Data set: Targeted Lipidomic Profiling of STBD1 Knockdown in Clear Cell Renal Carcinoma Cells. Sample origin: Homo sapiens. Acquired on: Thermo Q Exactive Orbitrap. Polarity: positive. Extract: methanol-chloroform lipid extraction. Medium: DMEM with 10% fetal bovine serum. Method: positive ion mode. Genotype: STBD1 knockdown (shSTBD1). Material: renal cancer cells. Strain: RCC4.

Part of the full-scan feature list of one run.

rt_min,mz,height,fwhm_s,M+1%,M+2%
6.79,429.373,7.8e4,8,-,-
6.79,702.508,6.7e4,31,48,-
6.79,1022.663,5.8e4,7,-,-
6.79,878.570,5.8e4,10,45,-
6.79,622.539,4.6e4,8,-,-
6.79,1044.645,3.3e4,8,-,-
6.79,449.361,3.2e4,7,-,-
6.82,623.504,9.5e4,10,41,-
6.82,905.516,3.2e4,10,-,-
6.82,361.274,3.1e4,15,-,-
6.82,900.560,3.1e4,8,80,-
6.85,697.526,4.2e5,10,42,11
6.85,834.595,9.9e4,8,60,-
6.85,1112.595,9.0e4,7,69,40
6.85,614.503,8.3e4,7,47,-
6.85,765.514,7.3e4,10,37,-
6.85,736.492,4.4e4,10,39,-
6.88,566.419,1.2e5,10,32,-
6.88,856.576,9.0e4,8,38,-
6.88,845.530,6.2e4,18,49,-
6.88,431.352,5.0e4,10,-,-
6.88,801.599,4.2e4,8,-,-
6.88,1182.675,3.2e4,7,-,-
6.90,541.567,4.2e5,8,35,8
6.90,778.539,3.0e5,29,49,-
6.90,387.289,1.2e5,16,36,-
6.90,776.580,6.3e4,13,50,-
6.90,823.548,5.4e4,18,47,-
6.90,867.512,4.9e4,15,52,-
6.90,804.611,4.2e4,13,39,-
6.90,841.579,4.1e4,14,-,-
6.90,366.373,3.9e4,6,-,-
6.93,578.512,5.9e5,8,35,7
6.93,649.520,1.7e5,10,51,12
6.93,926.576,9.7e4,10,45,-
6.93,931.532,6.7e4,10,55,-
6.93,909.550,5.6e4,10,68,-
6.93,953.513,4.2e4,10,51,-
6.95,1380.800,9.4e4,8,75,44
6.95,304.300,6.4e4,8,-,-
6.95,690.507,3.0e4,32,-,-
6.98,1358.818,1.7e5,8,68,31
6.98,549.488,1.3e5,13,34,-
6.98,750.565,8.3e4,10,55,-
7.01,700.489,9.3e5,10,42,10
7.01,368.352,2.1e5,8,-,-
7.01,768.477,1.7e5,10,42,-
7.01,429.089,1.6e5,8,42,18
7.01,716.463,1.1e5,8,40,-
7.01,640.516,1.0e5,8,50,-
7.01,758.448,6.1e4,8,-,-
7.01,809.517,3.9e4,13,-,-
7.01,795.516,3.8e4,14,-,-
7.01,836.463,3.7e4,10,-,-
7.01,772.548,3.5e4,10,-,-
7.04,804.554,3.5e5,21,53,-
7.04,567.583,1.3e5,6,44,-
7.04,791.529,1.2e5,10,-,-
7.04,337.274,1.0e5,19,-,-
7.04,826.536,9.9e4,19,41,-
7.04,739.515,7.3e4,11,57,-
7.04,766.538,7.1e4,19,57,-
7.04,808.514,4.2e4,11,-,-
7.04,781.500,3.1e4,8,-,-
7.04,449.115,3.0e4,6,-,-
7.06,504.439,8.5e5,7,46,10
7.06,464.447,4.4e5,7,46,11
7.06,854.570,1.9e5,11,48,-
7.06,482.457,1.7e5,7,-,-
7.06,1155.737,1.6e5,8,73,27
7.06,860.609,1.2e5,8,44,-
7.06,483.461,1.0e5,7,-,-
7.06,882.592,9.7e4,7,48,-
7.06,1177.719,9.3e4,8,78,24
7.06,540.536,8.1e4,8,44,-
7.06,675.423,3.8e4,10,-,-
7.06,1199.701,3.8e4,7,74,-
7.09,876.558,1.3e5,11,62,20
7.09,353.305,3.2e4,23,-,-
7.12,599.504,3.8e5,8,42,-
7.12,575.504,3.0e5,16,-,-
7.12,881.516,1.7e5,8,50,-
7.12,835.533,1.1e5,16,-,-
7.12,859.534,1.1e5,6,-,-
7.12,857.516,8.6e4,16,51,-
7.12,903.498,8.1e4,6,65,-
7.12,582.546,6.0e4,8,-,-
7.12,879.499,5.1e4,6,-,-
7.12,684.484,5.1e4,6,-,-
7.14,834.528,1.1e5,11,-,-
7.14,801.599,7.7e4,15,-,-
7.17,880.585,9.9e4,10,76,-
7.17,425.198,5.6e4,129,-,-
7.17,424.363,5.0e4,89,-,-
7.17,991.482,4.9e4,11,-,-
7.17,536.577,4.2e4,21,-,-
7.20,885.549,8.5e5,8,51,16
7.20,902.576,8.4e5,8,49,15
7.20,792.554,1.8e5,11,40,22
7.20,495.525,1.7e5,8,-,-
7.20,700.519,1.4e5,8,-,-
7.20,438.504,1.3e5,10,-,-
7.20,665.512,1.1e5,10,-,-
7.20,997.500,1.1e5,10,82,-
7.20,454.233,5.2e4,140,-,-
7.20,773.534,5.1e4,18,-,-
7.20,1065.487,5.0e4,8,-,-
7.20,814.536,4.7e4,8,-,-
7.20,281.211,3.4e4,26,-,-
7.20,343.248,3.3e4,21,-,-
7.20,880.502,3.3e4,13,-,-
7.22,534.486,8.8e5,8,34,7
7.22,907.531,8.0e5,8,53,14
7.22,726.505,7.8e5,15,42,-
7.22,754.538,7.1e5,10,42,14
7.22,929.513,4.4e5,8,50,27
7.22,874.557,1.9e5,8,33,-
7.22,511.504,1.8e5,8,-,-
7.22,794.493,1.7e5,11,-,-
7.22,352.108,1.6e5,71,-,-
7.22,738.565,1.5e5,8,64,-
7.22,556.511,1.5e5,6,28,-
7.22,776.521,1.5e5,10,67,-
7.22,576.508,1.1e5,16,-,-
7.22,742.479,1.0e5,11,36,-
7.22,896.540,9.8e4,6,-,-
7.22,256.263,9.8e4,13,-,-
7.22,363.289,8.3e4,14,-,-
7.22,760.547,7.8e4,8,-,-
7.22,923.497,7.0e4,11,-,-
7.22,987.471,6.8e4,6,69,54
7.22,395.907,6.5e4,11,-,-
7.22,439.507,6.5e4,6,-,-
7.22,659.513,6.0e4,6,-,-
7.22,523.473,5.8e4,8,-,-
7.22,716.523,5.7e4,40,-,-
7.22,283.190,5.6e4,28,-,-
7.22,614.573,5.3e4,10,-,-
7.22,475.298,4.1e4,7,-,-
7.22,283.175,4.1e4,71,-,-
7.22,1014.489,3.8e4,8,-,-
7.22,832.241,3.7e4,13,-,-
7.22,784.463,3.6e4,20,-,-
7.22,292.227,3.6e4,13,-,-
7.22,798.565,3.3e4,26,-,-
7.22,264.196,3.3e4,66,-,-
7.25,830.572,3.6e5,24,43,-
7.25,768.579,3.2e5,8,46,-
7.25,782.594,2.2e5,6,49,-
7.25,530.455,2.1e5,7,-,-
7.25,796.564,1.4e5,7,-,-
7.25,490.462,1.2e5,7,-,-
7.25,740.549,1.1e5,6,59,56
7.25,928.594,1.0e5,8,83,-
7.25,528.499,7.5e4,8,-,-
7.25,338.092,7.5e4,70,-,-
7.25,734.497,6.9e4,11,-,-
7.25,802.597,6.7e4,19,-,-
7.25,836.538,5.0e4,18,-,-
7.25,237.221,4.4e4,13,-,-
7.25,283.263,4.4e4,13,-,-
7.25,811.483,4.0e4,18,-,-
7.25,234.221,3.9e4,10,-,-
7.25,358.368,3.8e4,19,-,-
7.25,734.568,3.5e4,10,-,-
7.25,255.159,3.4e4,32,-,-
7.25,281.247,3.2e4,76,-,-
7.25,208.133,3.1e4,32,-,-
7.28,698.499,6.3e5,8,45,-
7.28,672.542,3.7e5,6,42,-
7.28,651.535,3.2e5,10,52,15
7.28,681.472,3.0e5,6,47,-
7.28,547.400,2.4e5,6,41,-
7.28,654.530,2.4e5,6,-,-
7.28,703.454,2.1e5,6,60,-
7.28,739.526,1.5e5,6,-,-
7.28,725.511,1.1e5,11,-,-
7.28,933.546,9.5e4,10,62,-
7.28,719.429,9.1e4,6,-,-
7.28,911.565,8.8e4,10,88,-
7.28,710.497,8.3e4,6,-,-
7.28,955.529,7.3e4,6,-,-
7.28,325.274,7.1e4,11,-,-
7.28,712.515,5.5e4,6,-,-
7.28,265.180,3.5e4,37,-,-
7.28,636.460,3.3e4,6,-,-
7.28,350.892,3.0e4,40,-,-
7.31,677.560,8.0e5,10,37,8
7.31,699.541,2.1e5,10,-,-
7.31,762.508,1.1e5,10,38,-
7.31,795.494,4.2e4,15,-,-
7.31,767.530,4.0e4,7,-,-
7.33,928.558,2.3e5,6,71,42
7.33,942.577,1.8e5,8,75,40
7.33,899.510,1.3e5,6,68,-
7.33,707.383,1.2e5,8,55,-
7.33,914.545,9.0e4,6,67,-
7.33,863.438,8.9e4,6,60,-
7.33,885.495,7.4e4,8,60,-
7.33,440.217,4.2e4,49,-,-
7.33,841.457,3.3e4,6,-,-
7.36,858.483,5.6e5,8,62,26
7.36,573.310,1.2e5,8,42,-
7.36,613.625,1.2e5,8,41,-
7.36,883.531,8.7e4,11,54,-
7.36,464.519,3.7e4,11,-,-
7.39,601.520,2.3e5,10,40,-
7.39,861.549,7.0e4,11,52,-
7.39,905.514,4.9e4,19,64,-
7.39,768.553,4.8e4,18,-,-
7.41,538.520,1.7e5,10,38,-
7.41,662.476,5.2e4,13,34,-
7.41,764.582,3.5e4,8,-,-
7.41,945.662,3.1e4,8,124,-
7.44,733.548,4.8e4,28,-,-
7.44,750.508,4.1e4,8,56,-
7.47,720.539,5.8e5,8,49,12
7.47,698.557,2.3e5,6,40,-
7.47,680.546,1.5e5,6,51,-
7.47,760.514,7.6e4,19,55,-
7.47,518.494,5.1e4,6,-,-
7.47,923.646,4.8e4,15,68,-
7.47,769.502,3.7e4,21,40,-
7.49,711.541,3.3e5,10,39,-
7.49,496.509,2.6e5,8,33,-
7.49,856.586,1.9e5,18,49,-
7.49,902.576,1.5e5,8,61,-
7.49,703.575,1.4e5,21,-,-
7.49,885.549,1.2e5,8,61,-
7.49,908.535,7.8e4,8,-,-
7.49,840.577,6.5e4,16,44,-
7.49,836.545,5.4e4,11,46,-
7.49,870.592,4.6e4,6,-,-
7.49,930.518,4.2e4,8,-,-
7.49,985.634,4.1e4,6,-,-
7.49,712.494,4.0e4,6,-,-
7.49,809.684,3.1e4,6,68,-
7.52,625.520,4.4e5,10,43,-
7.52,852.559,3.0e5,8,49,-
7.52,847.604,1.6e5,7,78,32
7.52,874.542,1.5e5,8,49,-
7.52,385.274,9.9e4,18,30,-
7.52,569.541,6.1e4,7,-,-
7.52,681.364,6.0e4,10,61,-
7.52,942.530,5.3e4,7,-,-
7.52,698.390,4.8e4,10,-,-
7.52,538.593,4.4e4,7,-,-
7.52,850.252,4.3e4,7,61,-
7.52,408.369,4.1e4,8,-,-
7.52,342.308,4.1e4,34,-,-
7.52,649.459,4.0e4,8,-,-
7.52,868.521,3.2e4,10,-,-
7.55,878.573,8.8e4,21,45,-
7.55,563.504,5.3e4,8,-,-
7.55,867.512,3.4e4,13,-,-
7.57,628.588,1.3e5,10,48,-
7.57,901.634,4.7e4,10,73,-
7.57,858.593,3.0e4,16,-,-
7.60,1340.900,1.0e5,10,179,-
7.60,367.321,4.5e4,18,-,-
7.60,894.603,3.5e4,6,128,-
7.63,692.523,9.4e5,11,44,10
7.63,714.504,1.7e5,12,47,-
7.63,738.507,1.5e5,8,-,-
7.63,782.490,4.3e4,15,45,-
7.63,938.512,4.0e4,8,-,-
7.66,313.274,5.3e5,16,18,-
7.66,904.590,2.2e5,8,60,-
7.66,870.524,2.0e5,10,74,-
7.66,818.569,1.7e5,11,42,-
7.66,882.601,1.6e5,23,64,20
7.66,771.515,1.6e5,18,38,-
7.66,818.510,1.5e5,10,-,-
7.66,749.533,1.3e5,24,49,21
7.66,931.529,1.3e5,10,41,-
7.66,525.499,1.2e5,7,-,-
7.66,793.497,9.4e4,11,-,-
7.66,736.585,6.9e4,10,-,-
7.66,688.492,6.5e4,15,-,-
7.66,860.495,6.2e4,11,77,72
7.66,766.561,5.8e4,10,-,-
7.66,285.242,3.8e4,32,-,-
7.66,999.516,3.4e4,7,-,-
7.66,764.555,3.4e4,16,-,-
7.68,627.535,6.9e5,8,40,10
7.68,909.546,2.3e5,10,46,24
7.68,887.564,2.0e5,10,60,-
7.68,613.519,1.7e5,8,-,-
7.68,589.519,1.6e5,10,39,-
7.68,1215.769,9.8e4,10,92,-
7.68,1210.813,5.0e4,6,-,-
7.68,664.458,3.4e4,29,-,-
7.71,740.546,9.3e5,8,57,-
7.71,712.515,5.9e5,8,55,-
7.71,719.429,1.6e5,7,-,-
7.71,845.529,1.3e5,15,-,-
7.71,639.535,1.1e5,8,-,-
7.71,823.581,1.0e5,8,40,-
7.71,1384.836,8.9e4,8,-,-
7.71,795.513,6.5e4,21,-,-
7.71,467.407,6.4e4,7,-,-
7.71,720.496,6.0e4,8,37,-
7.71,821.507,5.8e4,10,-,-
7.71,832.510,5.6e4,12,-,-
7.71,879.622,4.9e4,15,99,-
7.71,764.523,4.7e4,8,-,-
7.71,719.571,4.1e4,11,-,-
7.71,245.138,4.0e4,24,-,-
7.71,267.232,4.0e4,8,-,-
7.71,866.583,3.4e4,15,-,-
7.74,664.528,4.5e5,15,41,10
7.74,726.532,4.3e5,8,64,-
7.74,703.454,3.6e5,8,46,-
7.74,696.539,3.5e5,8,48,-
7.74,810.529,2.1e5,10,56,-
7.74,547.400,2.1e5,8,-,-
7.74,1087.686,2.1e5,8,71,28
7.74,896.539,1.9e5,11,51,-
7.74,777.537,1.4e5,8,-,-
7.74,674.556,1.1e5,7,-,-
7.74,452.395,7.4e4,20,-,-
7.74,570.458,6.8e4,104,-,-
7.74,313.237,4.9e4,11,-,-
7.74,432.239,4.2e4,21,-,-
7.74,836.495,3.9e4,11,-,-
7.74,269.247,3.8e4,99,-,-
7.74,356.909,3.2e4,18,-,-
7.76,1231.765,7.7e5,6,84,34
7.76,584.562,7.5e5,8,35,9
7.76,1226.809,7.4e5,6,76,31
7.76,1247.739,3.7e5,6,88,55
7.76,686.510,1.0e5,15,39,-
7.76,759.563,9.8e4,8,-,-
7.76,396.420,9.0e4,7,-,-
7.76,887.508,6.6e4,24,76,-
7.76,663.455,5.2e4,26,-,-
7.76,886.510,4.8e4,11,-,-
7.76,611.540,3.6e4,6,-,-
7.76,483.409,3.4e4,29,-,-
7.76,266.173,3.2e4,18,-,-
7.76,600.469,3.1e4,83,-,-
7.79,797.531,3.2e5,19,45,-
7.79,819.513,2.1e5,13,60,-
7.79,792.576,2.1e5,16,47,-
7.79,1253.820,1.8e5,10,78,-
7.79,846.525,1.4e5,18,44,-
7.79,789.803,1.2e5,40,-,-
7.79,808.511,1.0e5,13,-,-
7.79,1268.844,9.0e4,5,-,-
7.79,255.195,5.1e4,52,-,-
7.82,520.509,3.6e5,7,34,-
7.82,1006.668,3.0e5,7,56,-
7.82,554.588,1.4e5,8,41,-
7.82,794.510,1.2e5,15,-,-
7.82,538.520,9.9e4,8,40,-
7.82,1181.754,9.9e4,7,-,-
7.82,1114.650,8.9e4,7,-,-
7.85,675.589,1.3e5,6,-,-
7.85,1062.634,1.3e5,6,68,-
7.85,872.539,8.6e4,16,-,-
7.85,512.416,7.0e4,26,-,-
7.85,253.216,6.6e4,99,-,-
7.87,786.526,7.5e5,8,37,11
7.87,693.601,2.4e5,8,-,-
7.87,854.513,2.1e5,10,50,-
7.87,768.551,2.1e5,11,40,-
7.87,1528.079,1.5e5,7,66,43
7.87,299.258,1.4e5,8,-,-
7.87,763.537,9.5e4,8,-,-
7.87,722.554,9.0e4,7,-,-
7.87,734.568,6.1e4,8,-,-
7.87,848.496,6.0e4,8,-,-
7.87,468.390,5.4e4,104,-,-
7.87,540.535,5.4e4,23,-,-
7.87,748.548,5.0e4,8,-,-
7.87,228.232,3.7e4,26,-,-
7.87,776.522,3.7e4,8,-,-
7.87,276.196,3.4e4,16,-,-
7.90,738.507,9.0e5,8,47,-
7.90,569.541,5.9e5,8,-,-
7.90,686.557,3.2e5,7,59,-
7.90,843.681,2.0e5,7,56,-
7.90,668.547,1.9e5,7,-,-
7.90,1506.099,1.8e5,7,67,-
7.90,346.333,1.5e5,8,-,-
7.90,777.612,1.5e5,8,33,-
7.90,760.489,1.3e5,7,55,-
7.90,1550.062,1.2e5,8,104,-
7.90,829.665,1.1e5,7,-,-
7.90,724.513,1.1e5,16,-,-
7.90,922.499,8.2e4,8,-,-
7.90,780.512,7.3e4,7,-,-
7.90,438.431,6.6e4,8,-,-
7.90,773.603,6.6e4,7,-,-
7.90,844.484,6.3e4,10,-,-
7.90,428.385,6.0e4,26,-,-
7.90,506.493,5.2e4,7,-,-
7.90,790.573,5.1e4,15,-,-
7.90,229.143,4.5e4,15,-,-
7.90,502.316,4.5e4,18,-,-
